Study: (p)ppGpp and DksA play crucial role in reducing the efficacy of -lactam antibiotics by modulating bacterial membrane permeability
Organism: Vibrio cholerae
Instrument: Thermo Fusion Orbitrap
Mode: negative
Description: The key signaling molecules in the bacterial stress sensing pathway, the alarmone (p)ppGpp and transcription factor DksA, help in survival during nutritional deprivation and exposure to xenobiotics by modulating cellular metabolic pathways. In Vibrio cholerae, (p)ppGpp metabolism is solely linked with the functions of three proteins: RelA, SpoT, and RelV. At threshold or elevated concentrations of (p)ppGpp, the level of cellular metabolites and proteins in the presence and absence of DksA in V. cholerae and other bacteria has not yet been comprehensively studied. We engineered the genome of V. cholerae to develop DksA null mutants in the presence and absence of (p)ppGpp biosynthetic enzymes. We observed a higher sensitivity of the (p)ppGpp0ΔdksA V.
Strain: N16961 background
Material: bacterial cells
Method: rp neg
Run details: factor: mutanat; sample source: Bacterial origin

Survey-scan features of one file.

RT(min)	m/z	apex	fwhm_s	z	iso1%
11.81	294.9824	1.6e4	94	-	-
11.81	850.4833	1.3e4	21	1	69
11.81	761.4590	1.3e4	21	-	-
11.81	212.9956	1.2e4	99	-	-
11.81	696.4808	6.4e3	16	-	-
11.81	84.9510	5.7e3	25	-	-
11.84	825.4703	3.0e4	32	1	39
11.84	886.4384	2.4e4	16	1	48
11.84	813.4906	2.4e4	23	-	-
11.84	128.9496	2.1e4	76	-	-
11.84	777.5042	1.6e4	20	1	59
11.84	855.4626	1.1e4	16	-	-
11.84	118.9924	1.1e4	51	-	-
11.84	835.4406	1.0e4	11	-	-
11.84	387.1146	9.2e3	46	-	-
11.84	663.4807	9.1e3	18	-	-
11.84	954.4256	7.8e3	11	-	-
11.84	90.9940	6.0e3	23	-	-
11.87	844.4663	3.6e4	14	1	54
11.87	113.9261	3.5e4	64	-	-
11.87	849.4451	2.6e4	14	1	35
11.87	159.9792	2.4e4	53	-	-
11.87	773.4712	1.9e4	25	1	42
11.87	912.4544	1.5e4	13	-	-
11.87	218.9824	1.4e4	28	-	-
11.87	917.4326	1.1e4	12	-	-
11.87	441.1267	1.0e4	16	-	-
11.87	260.9023	1.0e4	20	-	-
11.87	875.4608	9.8e3	9	-	-
11.87	455.1424	9.5e3	11	-	-
11.87	772.4681	8.6e3	14	-	-
11.87	328.8897	7.5e3	30	-	-
11.87	828.4888	7.1e3	16	-	-
11.87	126.8808	6.4e3	27	-	-
11.90	799.4540	3.3e4	23	1	45
11.90	296.8825	9.6e3	16	-	-
11.90	212.9792	9.0e3	59	-	-
11.90	272.9592	8.7e3	20	-	-
11.90	279.8667	8.7e3	16	-	-
11.90	246.9366	8.5e3	25	-	-
11.90	145.9235	8.5e3	67	-	-
11.90	451.8623	8.3e3	12	-	-
11.90	136.9322	8.0e3	21	-	-
11.90	396.1463	7.3e3	16	-	-
11.93	502.8597	3.6e4	13	-	-
11.93	570.8471	3.4e4	18	-	-
11.93	434.8721	2.6e4	14	-	-
11.93	362.8726	2.0e4	14	-	-
11.93	899.5061	1.6e4	20	1	46
11.93	797.4382	1.6e4	20	-	-
11.93	133.9234	1.4e4	66	-	-
11.93	170.8707	1.2e4	23	-	-
11.93	140.8676	1.2e4	7	-	-
11.93	486.8819	1.1e4	14	-	-
11.93	233.8612	1.1e4	16	-	-
11.93	396.8682	9.7e3	20	-	-
11.93	418.8947	9.4e3	13	-	-
11.93	320.8866	8.5e3	37	-	-
11.93	235.8583	8.3e3	16	-	-
11.93	227.9668	8.2e3	46	-	-
11.93	632.8174	7.6e3	7	-	-
11.93	390.8743	7.1e3	25	-	-
11.93	182.9886	6.0e3	20	-	-
11.93	136.8915	5.8e3	16	-	-
11.96	389.8919	3.5e4	21	-	-
11.96	160.9763	3.2e4	44	-	-
11.96	294.8854	3.0e4	16	-	-
11.96	181.9174	3.0e4	29	-	-
11.96	138.8690	2.6e4	16	-	-
11.96	873.4907	2.6e4	23	1	46
11.96	182.8588	2.5e4	16	-	-
11.96	138.8708	2.4e4	16	-	-
11.96	638.8346	2.1e4	18	-	-
11.96	182.8609	2.1e4	16	-	-
11.96	430.8603	2.1e4	20	-	-
11.96	871.4753	2.0e4	20	1	43
11.96	187.8610	1.9e4	25	-	-
11.96	190.8908	1.9e4	27	-	-
11.96	813.4692	1.4e4	20	1	50
11.96	330.8777	1.3e4	18	-	-
11.96	278.9078	1.3e4	16	-	-
11.96	144.9039	1.2e4	25	-	-
11.96	519.8498	1.1e4	18	-	-
11.96	216.9372	1.1e4	46	-	-
11.96	91.0139	1.1e4	34	-	-
11.96	308.9072	1.0e4	20	-	-
11.96	839.4850	9.1e3	16	-	-
11.96	388.8748	7.2e3	29	-	-
11.96	311.8756	6.9e3	16	-	-
11.96	130.9288	5.6e3	20	-	-
11.96	132.9817	5.5e3	11	-	-
11.99	457.8793	2.7e4	23	-	-
11.99	356.9241	2.4e4	27	-	-
11.99	199.8489	2.3e4	14	-	-
11.99	305.9267	2.3e4	20	-	-
11.99	328.8808	2.1e4	20	-	-
11.99	188.8939	2.1e4	25	-	-
11.99	140.8678	1.6e4	9	-	-
11.99	148.9496	1.5e4	43	-	-
11.99	249.9051	1.4e4	32	-	-
11.99	183.9145	1.3e4	23	-	-
11.99	167.9316	1.2e4	28	-	-
11.99	554.8695	9.9e3	21	-	-
11.99	587.8374	9.4e3	14	-	-
11.99	163.8973	9.3e3	20	-	-
11.99	119.9074	8.8e3	30	-	-
11.99	322.8869	8.4e3	23	-	-
11.99	154.8984	8.3e3	27	-	-
11.99	773.4379	7.5e3	14	-	-
11.99	515.8379	7.5e3	34	-	-
11.99	205.8397	7.5e3	27	-	-
11.99	379.8632	7.1e3	9	-	-
11.99	114.9385	6.7e3	19	-	-
11.99	560.8183	6.6e3	12	-	-
11.99	150.9468	5.5e3	16	-	-
11.99	386.8394	5.3e3	12	-	-
12.02	300.9024	3.6e4	30	-	-
12.02	156.9296	2.8e4	30	-	-
12.02	424.9116	2.0e4	32	-	-
12.02	338.8941	1.6e4	20	-	-
12.02	199.8511	1.5e4	16	-	-
12.02	184.8578	1.5e4	16	-	-
12.02	176.9521	1.3e4	23	-	-
12.02	268.9071	1.2e4	25	-	-
12.02	90.9928	1.1e4	41	-	-
12.02	198.9316	1.1e4	32	-	-
12.02	114.9896	9.9e3	30	-	-
12.02	320.8489	8.0e3	21	-	-
12.02	256.8815	7.1e3	28	-	-
12.02	586.8208	6.2e3	16	-	-
12.02	205.8840	6.2e3	18	-	-
12.05	368.8898	3.6e4	32	-	-
12.05	614.2735	3.1e4	20	2	55
12.05	545.2290	2.4e4	25	1	27
12.05	525.8667	1.9e4	23	-	-
12.05	317.8925	1.6e4	30	-	-
12.05	234.9119	1.5e4	32	-	-
12.05	334.8978	1.5e4	27	-	-
12.05	110.9428	1.5e4	29	-	-
12.05	566.8352	1.3e4	21	-	-
12.05	201.8481	1.3e4	14	-	-
12.05	412.8991	1.2e4	44	-	-
12.05	286.9700	9.2e3	27	-	-
12.05	326.8659	8.3e3	23	-	-
12.05	447.8506	8.3e3	14	-	-
12.05	112.9397	8.2e3	28	-	-
12.05	319.8896	8.1e3	23	-	-
12.05	464.8556	7.6e3	20	-	-
12.05	318.8519	7.4e3	12	-	-
12.05	542.8569	6.4e3	18	-	-
12.05	189.9315	6.3e3	36	-	-
12.05	441.9018	6.0e3	18	-	-
12.05	322.9170	5.4e3	9	-	-
12.05	360.8580	5.2e3	11	-	-
12.08	200.9196	2.9e4	27	1	16
12.08	266.9103	2.0e4	27	-	-
12.08	644.8515	1.7e4	28	-	-
12.08	627.2813	1.6e4	18	2	70
12.08	592.8378	1.6e4	23	-	-
12.08	593.8543	1.5e4	23	-	-
12.08	571.2446	1.5e4	30	-	-
12.08	185.9112	1.5e4	30	-	-
12.08	524.8502	1.4e4	27	-	-
12.08	456.8626	1.3e4	23	-	-
12.08	302.8994	1.3e4	36	-	-
12.08	406.8813	1.1e4	27	-	-
12.08	244.9479	8.6e3	28	-	-
12.08	373.9143	8.0e3	20	-	-
12.08	706.8219	7.8e3	25	-	-
12.08	560.8864	7.6e3	28	3	77
12.08	474.8692	7.5e3	21	-	-
12.08	216.9220	7.0e3	21	-	-
12.08	650.7968	6.2e3	7	-	-
12.08	438.8741	5.6e3	43	-	-
12.11	402.8852	1.7e4	28	-	-
12.11	498.8479	1.6e4	25	-	-
12.11	385.8800	1.6e4	34	-	-
12.11	311.9437	1.4e4	34	-	-
12.11	276.9240	1.4e4	27	-	-
12.11	344.9115	1.1e4	27	-	-
12.11	392.8564	1.0e4	23	-	-
12.11	404.8821	9.0e3	27	-	-
12.11	258.8784	8.9e3	21	-	-
12.11	284.9248	8.5e3	21	-	-
12.11	270.9060	8.2e3	27	-	-
12.11	290.8736	8.2e3	25	-	-
12.11	394.8534	7.7e3	23	-	-
12.11	358.8610	7.3e3	23	-	-
12.11	541.8403	6.7e3	25	-	-
12.11	419.8754	6.4e3	20	-	-
12.11	473.8529	5.6e3	21	-	-
12.11	396.8520	4.6e3	9	-	-
12.14	157.0117	2.3e4	41	-	-
12.14	243.9563	1.9e4	50	-	-
12.14	158.9284	1.7e4	30	-	-
12.14	599.8712	1.3e4	43	-	-
12.14	492.8991	1.3e4	28	-	-
12.14	328.9039	1.0e4	30	-	-
12.14	194.9243	1.0e4	62	-	-
12.14	661.8420	9.2e3	16	-	-
12.14	336.8947	8.6e3	25	-	-
12.14	296.8905	7.9e3	41	-	-
12.14	609.8278	6.3e3	21	-	-
12.14	364.9386	5.1e3	27	-	-
12.14	469.8412	5.1e3	25	-	-
12.17	576.8640	3.2e4	27	-	-
12.17	294.9536	3.0e4	50	-	-
12.17	463.8962	2.8e4	37	-	-
12.17	436.8772	2.2e4	30	-	-
12.17	326.9043	1.7e4	57	-	-
12.17	162.9398	1.5e4	43	-	-
12.17	370.8869	1.3e4	27	-	-
12.17	598.8548	1.2e4	37	-	-
12.17	384.8634	1.1e4	30	-	-
12.17	660.8251	1.1e4	21	-	-
12.17	634.8227	1.0e4	18	-	-
12.17	324.8689	9.6e3	25	-	-
12.17	248.0802	9.2e3	12	-	-
12.17	453.8675	8.9e3	48	-	-
12.17	387.8768	7.9e3	30	-	-
12.17	317.9515	7.2e3	23	-	-
12.17	352.9123	7.0e3	41	-	-
12.17	146.9828	6.7e3	37	-	-
12.17	187.9344	6.2e3	44	-	-
12.17	376.9038	5.9e3	39	-	-
12.17	192.8896	5.7e3	25	-	-
12.17	447.9096	5.5e3	41	-	-
12.17	316.8754	5.2e3	39	-	-
12.20	306.9193	3.1e4	50	-	-
12.20	362.9410	2.8e4	48	-	-
12.20	174.0020	1.8e4	48	-	-
12.20	240.9289	1.4e4	50	-	-
12.20	308.9163	1.1e4	39	-	-
12.20	391.8970	1.0e4	62	-	-
12.20	260.9164	1.0e4	37	-	-
12.20	521.8549	9.0e3	39	-	-
12.20	712.8384	8.8e3	23	-	-
12.20	588.8261	8.0e3	20	-	-
12.20	615.8450	7.7e3	41	-	-
12.20	390.8808	7.1e3	28	-	-
12.20	386.8616	6.5e3	16	-	-
12.20	130.9790	5.2e3	35	-	-
12.20	127.0011	4.8e3	30	-	-
12.23	394.8921	3.2e4	35	-	-
12.23	462.8799	2.3e4	28	-	-
12.23	530.8673	1.9e4	32	-	-
12.23	504.8646	1.5e4	34	-	-
12.23	650.8685	1.1e4	44	-	-
12.23	204.9568	9.0e3	57	-	-
12.23	430.9285	8.7e3	50	-	-
12.23	254.9058	8.0e3	23	-	-
12.23	343.8948	7.8e3	30	-	-
12.23	520.8385	7.4e3	30	-	-
12.23	239.9875	7.0e3	25	-	-
12.23	231.8958	6.2e3	16	-	-
12.23	447.9187	4.7e3	43	-	-
12.23	196.9470	4.3e3	25	-	-
12.25	582.8810	2.5e4	36	-	-
12.25	264.9346	2.1e4	37	-	-
12.25	332.9221	1.8e4	44	-	-
12.25	411.8823	1.5e4	41	-	-
12.25	479.8700	1.3e4	32	-	-
12.25	170.9442	1.1e4	69	-	-
12.25	396.8912	1.0e4	27	-	-
12.25	572.8522	1.0e4	39	-	-
12.25	114.9896	9.4e3	9	-	-
12.25	379.9222	9.4e3	32	-	-
12.25	452.8510	6.9e3	44	-	-
12.25	322.8933	6.7e3	35	-	-
12.25	667.8589	6.4e3	39	-	-
12.25	184.9159	6.3e3	50	-	-
12.25	228.9029	6.0e3	51	-	-
12.25	589.8425	5.7e3	44	-	-
12.25	145.9496	5.4e3	39	-	-
12.25	683.8323	5.0e3	32	-	-
12.25	230.9000	4.7e3	41	-	-
12.25	218.9344	4.6e3	16	-	-
12.28	469.9131	1.8e4	48	-	-
12.28	400.9095	1.5e4	43	-	-
12.28	468.8970	1.3e4	43	-	-
12.28	480.8863	9.4e3	25	-	-
12.28	510.8816	8.0e3	43	-	-
12.28	401.8534	5.7e3	27	-	-
12.28	409.8466	5.3e3	18	-	-
12.28	566.9035	4.5e3	21	-	-
12.28	91.2346	3.4e3	19	-	-
12.31	154.9741	2.4e4	46	-	-
12.31	531.8837	2.1e4	41	-	-
12.31	323.9094	1.9e4	50	-	-
12.31	350.9285	1.4e4	60	-	-
12.31	547.8575	1.2e4	30	-	-
12.31	536.8844	1.1e4	37	-	-
12.31	298.8876	5.8e3	32	-	-
12.31	616.8612	4.3e3	28	-	-
12.31	605.8163	4.3e3	16	-	-
12.34	417.8998	1.1e4	43	-	-
12.34	249.9640	9.3e3	36	-	-
12.34	734.8298	5.7e3	34	-	-
12.34	640.8400	5.6e3	35	-	-
12.34	430.0116	4.8e3	35	-	-
12.34	159.9817	4.6e3	41	-	-
12.34	118.9306	4.4e3	27	-	-
12.34	563.8316	3.3e3	12	-	-
12.37	452.9230	2.9e4	53	-	-
12.37	401.9257	2.5e4	59	-	-
12.37	374.9067	1.7e4	48	-	-
12.37	379.9312	1.5e4	44	-	-
12.37	537.9006	1.2e4	37	-	-
12.37	442.8940	1.2e4	53	-	-
12.37	349.9122	1.1e4	46	-	-
12.37	604.8721	7.5e3	46	-	-
12.37	498.9161	6.8e3	32	-	-
12.37	244.9717	6.4e3	37	-	-
12.37	548.8739	5.9e3	60	-	-
12.37	578.8693	5.6e3	43	-	-
12.37	496.8604	5.4e3	12	-	-
12.37	393.8940	5.1e3	23	-	-
12.37	595.8597	5.0e3	44	-	-
12.37	718.8560	4.4e3	18	-	-
12.37	614.8287	4.3e3	11	-	-
12.40	114.9896	1.0e4	12	-	-
12.40	281.9248	8.6e3	35	-	-
12.40	666.8424	8.2e3	27	-	-
12.40	172.9578	6.8e3	28	-	-
12.40	90.7728	6.4e3	27	-	-
12.40	409.0064	5.9e3	60	-	-
12.40	656.8133	5.6e3	25	-	-
12.40	269.2124	4.9e3	53	-	-
12.40	621.8622	4.5e3	35	-	-
12.40	126.9791	4.5e3	32	-	-
12.40	146.9440	4.2e3	25	-	-
12.40	112.9708	4.0e3	19	-	-
12.43	130.9575	5.8e3	34	-	-
12.43	313.8807	4.9e3	43	-	-
12.43	458.8685	4.7e3	30	-	-
12.43	254.9392	3.9e3	12	-	-
12.46	520.9105	1.7e4	44	-	-
12.46	485.8872	1.0e4	39	-	-
12.46	90.9954	9.1e3	28	-	-
12.46	339.8834	6.6e3	60	-	-
12.46	218.9635	4.0e3	12	-	-
12.46	250.1451	3.9e3	28	-	-
12.46	502.8775	3.4e3	27	-	-
12.49	588.8982	1.1e4	48	-	-
12.49	553.8748	7.7e3	25	-	-
12.49	136.8627	7.4e3	9	-	-
12.49	228.9636	6.4e3	14	-	-
12.49	166.9941	5.7e3	21	-	-
12.49	255.2330	4.2e3	18	-	-
12.49	402.8703	3.5e3	16	-	-
12.52	459.8845	7.5e3	44	-	-
12.52	201.9324	6.2e3	28	-	-
12.52	181.9766	5.6e3	60	-	-
12.52	407.8709	4.9e3	32	-	-
12.52	656.8856	4.4e3	30	-	-
12.52	193.9520	3.9e3	32	-	-
12.52	198.9364	3.6e3	12	-	-
12.52	133.0141	2.9e3	12	-	-
12.55	91.0142	1.7e4	34	-	-
12.55	280.9383	1.2e4	37	-	-
12.55	146.9877	4.7e3	69	-	-
12.55	408.8872	4.7e3	62	-	-
12.55	186.9340	3.9e3	19	-	-
12.55	307.8961	3.1e3	12	-	-
12.58	177.9569	1.3e4	62	-	-
12.58	136.8629	1.1e4	7	-	-
12.58	184.9503	8.0e3	39	-	-
12.58	527.8717	6.8e3	39	-	-
12.58	367.9067	6.2e3	43	-	-
12.58	289.9344	4.9e3	19	-	-
12.58	90.9525	3.4e3	32	-	-
12.58	176.9622	3.3e3	12	-	-
12.58	179.0561	2.7e3	12	-	-
12.61	418.9161	9.7e3	80	-	-
12.61	330.9210	5.7e3	34	-	-
12.61	136.9835	4.8e3	21	-	-
12.61	507.8759	4.5e3	23	-	-
12.61	222.9497	3.7e3	34	-	-
12.64	561.5405	5.9e3	87	-	-
12.64	554.8908	4.9e3	48	-	-
12.64	456.8787	3.9e3	12	-	-
12.64	388.9132	2.9e3	16	-	-
12.67	486.9034	6.3e3	39	-	-
12.67	315.9338	4.1e3	41	-	-
12.70	114.9896	8.2e3	18	-	-
12.70	172.9413	3.2e3	19	-	-
12.73	605.8885	7.0e3	55	-	-
12.73	202.9610	5.0e3	43	-	-
12.73	152.9253	4.3e3	23	-	-
12.73	673.8760	3.7e3	21	-	-
12.73	159.9862	3.4e3	16	-	-
12.73	237.9562	3.3e3	16	-	-
12.73	169.0869	3.0e3	12	-	-
12.76	164.9984	5.9e3	35	-	-
12.76	132.0301	4.7e3	50	-	-
12.76	111.0086	3.7e3	21	-	-
12.76	426.0225	3.2e3	23	-	-
12.76	124.0402	2.9e3	11	-	-
12.76	92.0097	2.5e3	21	-	-
12.79	242.9760	7.8e3	53	-	-
